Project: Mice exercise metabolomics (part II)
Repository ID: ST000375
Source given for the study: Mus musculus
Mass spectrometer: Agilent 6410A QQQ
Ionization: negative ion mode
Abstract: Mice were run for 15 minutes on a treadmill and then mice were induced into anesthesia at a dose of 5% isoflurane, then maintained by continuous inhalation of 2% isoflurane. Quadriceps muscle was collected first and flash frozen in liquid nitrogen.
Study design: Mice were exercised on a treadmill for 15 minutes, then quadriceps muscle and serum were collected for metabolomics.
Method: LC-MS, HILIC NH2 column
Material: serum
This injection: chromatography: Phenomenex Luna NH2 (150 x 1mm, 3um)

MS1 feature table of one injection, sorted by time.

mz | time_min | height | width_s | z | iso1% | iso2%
313.913 | 24.79 | 1.7e3 | 22 | - | - | -
276.935 | 24.81 | 1.6e3 | 16 | - | - | -
260.925 | 24.81 | 1.5e3 | 18 | - | - | -
366.892 | 24.81 | 1.4e3 | 26 | - | - | -
370.873 | 24.81 | 1.4e3 | 76 | - | - | -
880.024 | 24.81 | 1.1e3 | 77 | - | - | -
293.895 | 24.81 | 1.0e3 | 29 | - | - | -
162.844 | 24.81 | 8.8e2 | 16 | - | - | -
212.933 | 24.81 | 8.2e2 | 20 | - | - | -
174.066 | 24.81 | 7.8e2 | 20 | - | - | -
219.850 | 24.81 | 7.7e2 | 6 | - | - | -
283.270 | 24.83 | 1.4e3 | 35 | - | - | -
195.814 | 24.83 | 9.9e2 | 18 | - | - | -
195.043 | 24.83 | 7.0e2 | 28 | - | - | -
116.966 | 24.84 | 1.1e3 | 28 | - | - | -
390.886 | 24.84 | 7.7e2 | 41 | - | - | -
285.105 | 24.88 | 1.3e3 | 10 | - | - | -
248.978 | 24.88 | 1.1e3 | 28 | - | - | -
299.826 | 24.88 | 1.1e3 | 13 | - | - | -
160.848 | 24.88 | 1.1e3 | 16 | - | - | -
534.814 | 24.89 | 1.2e3 | 91 | - | - | -
329.928 | 24.89 | 1.2e3 | 39 | - | - | -
290.910 | 24.89 | 9.8e2 | 47 | - | - | -
152.947 | 24.89 | 6.9e2 | 17 | - | - | -
157.129 | 24.91 | 1.6e3 | 30 | - | - | -
208.077 | 24.91 | 1.3e3 | 8 | - | - | -
398.869 | 24.91 | 1.2e3 | 109 | - | - | -
311.917 | 24.93 | 1.9e3 | 17 | - | - | -
257.823 | 24.96 | 1.0e3 | 15 | - | - | -
475.846 | 24.98 | 9.4e2 | 55 | - | - | -
476.843 | 24.98 | 8.3e2 | 27 | - | - | -
283.269 | 24.99 | 1.5e3 | 40 | - | - | -
197.812 | 25.01 | 1.3e3 | 30 | - | - | -
705.994 | 25.01 | 9.1e2 | 151 | - | - | -
214.918 | 25.04 | 1.9e3 | 26 | - | - | -
503.277 | 25.06 | 1.0e3 | 11 | - | - | -
327.018 | 25.08 | 7.9e2 | 21 | - | - | -
276.936 | 25.09 | 1.5e3 | 17 | - | - | -
255.827 | 25.09 | 1.2e3 | 15 | - | - | -
339.036 | 25.09 | 8.8e2 | 19 | - | - | -
156.955 | 25.11 | 1.7e3 | 11 | - | - | -
518.854 | 25.11 | 1.4e3 | 147 | - | - | -
476.850 | 25.11 | 7.8e2 | 13 | - | - | -
260.924 | 25.13 | 1.6e3 | 35 | - | - | -
198.959 | 25.13 | 1.1e3 | 27 | - | - | -
293.894 | 25.13 | 1.0e3 | 9 | - | - | -
331.924 | 25.14 | 1.4e3 | 118 | - | - | -
208.075 | 25.14 | 1.4e3 | 15 | - | - | -
294.893 | 25.14 | 9.6e2 | 30 | - | - | -
414.880 | 25.16 | 1.5e3 | 101 | - | - | -
230.921 | 25.16 | 1.3e3 | 41 | - | - | -
352.862 | 25.16 | 1.2e3 | 38 | - | - | -
456.837 | 25.18 | 8.8e2 | 64 | - | - | -
272.891 | 25.19 | 1.8e3 | 19 | - | - | -
230.925 | 25.19 | 1.1e3 | 10 | - | - | -
289.917 | 25.19 | 9.7e2 | 13 | - | - | -
248.054 | 25.19 | 8.3e2 | 9 | - | - | -
191.024 | 25.19 | 7.3e2 | 13 | - | - | -
257.826 | 25.21 | 1.5e3 | 8 | - | - | -
209.071 | 25.21 | 1.0e3 | 28 | - | - | -
338.906 | 25.23 | 1.7e3 | 15 | - | - | -
160.849 | 25.23 | 1.1e3 | 10 | - | - | -
441.883 | 25.23 | 7.4e2 | 14 | - | - | -
261.062 | 25.24 | 1.7e3 | 18 | - | - | -
395.874 | 25.24 | 1.2e3 | 32 | - | - | -
116.969 | 25.24 | 1.0e3 | 20 | - | - | -
370.877 | 25.24 | 9.9e2 | 11 | - | - | -
473.850 | 25.24 | 7.0e2 | 91 | - | - | -
152.941 | 25.24 | 6.9e2 | 11 | - | - | -
116.966 | 25.26 | 1.0e3 | 25 | - | - | -
297.829 | 25.28 | 1.5e3 | 20 | - | - | -
194.942 | 25.28 | 1.2e3 | 10 | - | - | -
248.980 | 25.28 | 1.0e3 | 15 | - | - | -
194.909 | 25.28 | 1.0e3 | 13 | - | - | -
806.993 | 25.28 | 1.0e3 | 47 | - | - | -
143.113 | 25.28 | 8.8e2 | 25 | - | - | -
397.869 | 25.29 | 1.5e3 | 63 | - | - | -
500.843 | 25.29 | 8.4e2 | 105 | - | - | -
186.983 | 25.31 | 1.2e3 | 18 | - | - | -
339.036 | 25.31 | 9.4e2 | 11 | - | - | -
578.821 | 25.31 | 8.4e2 | 111 | - | - | -
263.061 | 25.31 | 7.4e2 | 17 | - | - | -
196.908 | 25.33 | 1.7e3 | 21 | - | - | -
366.892 | 25.33 | 1.4e3 | 18 | - | - | -
293.895 | 25.33 | 9.8e2 | 8 | - | - | -
174.063 | 25.33 | 8.1e2 | 21 | - | - | -
115.081 | 25.33 | 8.0e2 | 95 | - | - | -
517.854 | 25.33 | 7.0e2 | 20 | - | - | -
487.288 | 25.34 | 9.2e2 | 37 | - | - | -
397.872 | 25.36 | 1.5e3 | 7 | - | - | -
173.081 | 25.36 | 9.3e2 | 21 | - | - | -
380.907 | 25.36 | 8.3e2 | 7 | - | - | -
168.968 | 25.36 | 7.3e2 | 24 | - | - | -
285.102 | 25.38 | 1.7e3 | 5 | - | - | -
313.910 | 25.38 | 1.4e3 | 7 | - | - | -
313.916 | 25.39 | 1.6e3 | 31 | - | - | -
276.941 | 25.39 | 1.5e3 | 8 | - | - | -
325.028 | 25.39 | 1.1e3 | 24 | - | - | -
390.887 | 25.41 | 7.6e2 | 77 | - | - | -
212.938 | 25.41 | 7.0e2 | 12 | - | - | -
